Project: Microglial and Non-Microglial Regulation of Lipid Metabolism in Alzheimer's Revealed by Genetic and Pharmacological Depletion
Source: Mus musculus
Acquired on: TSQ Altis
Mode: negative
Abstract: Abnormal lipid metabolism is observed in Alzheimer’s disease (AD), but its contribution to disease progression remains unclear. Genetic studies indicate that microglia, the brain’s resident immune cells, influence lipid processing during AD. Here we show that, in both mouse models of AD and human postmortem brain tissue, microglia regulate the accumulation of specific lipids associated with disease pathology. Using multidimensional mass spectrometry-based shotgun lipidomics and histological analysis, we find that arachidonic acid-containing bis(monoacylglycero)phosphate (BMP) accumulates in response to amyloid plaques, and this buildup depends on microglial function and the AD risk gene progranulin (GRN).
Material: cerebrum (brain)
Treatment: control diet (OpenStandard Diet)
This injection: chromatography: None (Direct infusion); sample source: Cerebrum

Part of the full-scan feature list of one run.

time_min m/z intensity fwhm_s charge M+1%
0.18 553.7 1.4e5 3 - -
0.18 890.7 1.3e5 13 - -
0.18 613.8 1.1e5 12 - -
0.18 651.5 1.0e5 3 - -
0.18 867.4 1.0e5 5 - -
0.18 802.2 1.0e5 4 - -
0.18 638.2 9.6e4 14 1 46
0.18 635.7 9.5e4 4 - -
0.18 793.7 9.4e4 3 - -
0.18 640.5 8.9e4 11 - -
0.18 650.4 8.1e4 6 - -
0.18 595.7 8.0e4 18 - -
0.18 734.9 7.6e4 10 - -
0.18 696.8 7.5e4 5 - -
0.18 977.5 7.4e4 13 - -
0.18 855.1 7.3e4 5 - -
0.18 898.3 7.2e4 10 - -
0.18 982.4 7.0e4 5 - -
0.18 918.2 6.1e4 5 - -
0.18 654.1 5.8e4 7 - -
0.18 682.1 5.1e4 4 - -
0.19 572.7 1.4e5 12 - -
0.19 738.6 1.2e5 9 - -
0.19 784.4 1.2e5 5 - -
0.19 826.4 1.0e5 10 - -
0.19 634.2 9.6e4 5 - -
0.19 904.3 9.5e4 5 - -
0.19 798.8 9.1e4 4 - -
0.19 616.6 9.1e4 5 - -
0.19 919.5 6.4e4 3 - -
0.19 999.3 6.3e4 10 - -
0.19 984.4 5.8e4 4 - -
0.19 910.1 3.9e4 6 - -
0.20 781.8 1.1e5 15 - -
0.20 861.2 1.1e5 4 - -
0.20 923.5 1.0e5 4 1 75
0.20 620.7 8.6e4 10 - -
0.20 780.9 7.4e4 5 - -
0.20 944.7 7.3e4 11 - -
0.20 996.7 7.0e4 2 - -
0.20 697.4 7.0e4 9 - -
0.20 934.7 5.0e4 6 - -
0.21 858.4 1.3e5 4 - -
0.21 736.0 1.0e5 11 - -
0.21 699.3 1.0e5 8 - -
0.21 595.4 9.0e4 15 - -
0.21 970.5 8.9e4 3 - -
0.21 615.7 8.6e4 7 - -
0.21 652.5 8.4e4 9 - -
0.21 721.9 8.1e4 5 - -
0.21 940.0 7.8e4 4 - -
0.21 945.4 7.0e4 5 - -
0.21 948.8 6.3e4 5 - -
0.21 966.0 5.7e4 11 - -
0.22 654.0 1.2e5 5 - -
0.22 783.0 1.2e5 9 - -
0.22 521.6 1.2e5 13 - -
0.22 674.6 1.1e5 4 - -
0.22 855.5 9.8e4 4 - -
0.22 814.1 9.2e4 5 - -
0.22 611.4 8.8e4 4 - -
0.22 941.9 8.5e4 8 - -
0.22 685.4 8.5e4 8 - -
0.22 956.6 8.0e4 3 1 69
0.22 529.1 7.6e4 5 - -
0.22 707.3 7.5e4 10 - -
0.22 647.8 7.5e4 5 - -
0.22 607.3 7.0e4 13 - -
0.22 937.4 6.0e4 13 - -
0.22 992.6 5.5e4 5 - -
0.22 988.0 4.9e4 4 - -
0.23 922.1 1.0e5 5 - -
0.23 827.5 9.9e4 4 - -
0.23 603.8 9.4e4 7 - -
0.23 975.3 8.2e4 7 - -
0.23 614.9 7.7e4 13 - -
0.23 983.1 7.4e4 11 - -
0.23 633.4 6.3e4 4 - -
0.23 953.6 5.3e4 7 - -
0.23 784.7 1.6e5 3 - -
0.23 754.6 1.1e5 13 - -
0.23 681.7 9.8e4 5 - -
0.23 908.8 9.8e4 4 - -
0.23 734.4 9.2e4 12 - -
0.23 691.3 8.3e4 5 - -
0.23 870.4 8.2e4 6 - -
0.23 663.6 8.1e4 6 - -
0.23 933.5 7.9e4 2 - -
0.23 690.4 7.8e4 12 - -
0.23 971.5 7.6e4 5 1 81
0.23 952.1 7.5e4 7 - -
0.23 510.6 7.5e4 5 - -
0.23 958.2 7.1e4 6 - -
0.23 939.0 6.0e4 3 - -
0.23 941.0 5.4e4 9 - -
0.24 689.8 1.3e5 7 - -
0.24 692.6 1.1e5 9 - -
0.24 655.1 1.1e5 8 - -
0.24 698.1 1.0e5 12 - -
0.24 662.7 9.5e4 7 - -
